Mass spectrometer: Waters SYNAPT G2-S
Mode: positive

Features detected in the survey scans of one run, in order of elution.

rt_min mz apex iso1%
3.82 221.117 1.6e3 -
3.82 153.054 1.6e3 -
3.82 189.090 1.6e3 -
3.82 203.106 1.5e3 -
3.82 205.121 5.9e2 -
3.82 179.066 5.4e2 -
3.82 115.039 4.5e2 -
3.82 282.221 2.8e2 -
3.82 261.129 2.7e2 -
3.82 145.930 2.3e2 -
3.87 473.197 1.7e3 -
3.87 335.147 5.9e2 -
3.87 429.169 4.4e2 -
3.87 159.080 3.9e2 -
3.87 237.112 3.8e2 -
3.87 189.127 2.9e2 -
3.87 463.118 2.8e2 -
3.93 407.130 1.8e3 -
3.93 233.116 1.6e3 -
3.93 217.104 6.9e2 -
3.93 310.165 6.0e2 -
3.93 355.170 4.3e2 -
3.93 285.072 3.7e2 -
3.93 234.117 3.3e2 -
3.93 102.013 2.8e2 -
4.01 169.085 9.0e2 -
4.01 237.934 6.7e2 -
4.01 327.132 5.7e2 -
4.01 116.975 3.6e2 -
4.07 136.931 1.1e3 -
4.07 199.180 1.1e3 -
4.07 523.252 6.1e2 -
4.07 445.114 5.3e2 -
4.15 450.174 6.6e2 -
4.15 235.169 4.7e2 -
4.15 117.959 3.5e2 -
4.21 326.195 1.7e3 -
4.21 471.181 1.5e3 -
4.21 291.084 5.7e2 -
4.21 287.087 5.0e2 -
4.21 124.956 5.0e2 -
4.21 191.935 4.1e2 -
4.21 173.132 3.1e2 -
4.29 281.098 1.7e3 -
4.29 257.135 8.5e2 -
4.29 431.127 6.8e2 -
4.29 467.152 6.1e2 -
4.29 269.104 3.8e2 -
4.29 110.009 2.9e2 -
4.29 395.130 2.9e2 -
4.34 143.085 5.7e2 -
4.34 259.096 3.9e2 -
4.40 103.054 1.4e3 -
4.40 245.153 1.0e3 -
4.40 318.227 9.2e2 -
4.40 146.059 4.8e2 -
4.40 309.080 4.7e2 -
4.40 237.110 4.6e2 -
4.40 138.990 3.9e2 -
4.48 209.115 1.8e3 -
4.48 399.162 1.6e3 -
4.48 229.155 9.0e2 -
4.48 159.117 8.2e2 -
4.48 201.126 3.6e2 -
4.48 187.111 3.3e2 -
4.54 265.143 1.9e3 -
4.54 451.152 1.9e3 -
4.54 193.121 1.6e3 -
4.54 229.086 1.2e3 -
4.54 275.125 9.9e2 -
4.54 231.137 4.3e2 -
4.54 205.122 3.6e2 -
4.54 195.121 2.4e2 -
4.54 297.164 2.4e2 -
4.62 147.117 1.4e3 -
4.62 137.059 1.4e3 -
4.62 273.109 1.3e3 -
4.62 409.182 1.3e3 -
4.62 175.112 7.5e2 -
4.62 289.104 5.4e2 -
4.62 196.912 4.4e2 -
4.62 303.073 4.0e2 -
4.62 411.126 3.9e2 -
4.62 235.096 2.4e2 -
4.67 354.225 1.3e3 -
4.67 177.127 8.7e2 -
4.67 261.112 5.0e2 -
4.67 265.104 4.4e2 -
4.67 325.057 3.4e2 -
4.75 293.136 1.3e3 -
4.75 197.132 1.1e3 -
4.75 169.101 1.1e3 -
4.75 157.101 8.7e2 -
4.75 291.120 8.5e2 -
4.75 141.069 7.0e2 -
4.75 171.116 5.4e2 -
4.75 147.080 5.3e2 -
4.75 165.070 4.6e2 -
4.75 193.131 3.8e2 -
4.75 168.101 3.1e2 -
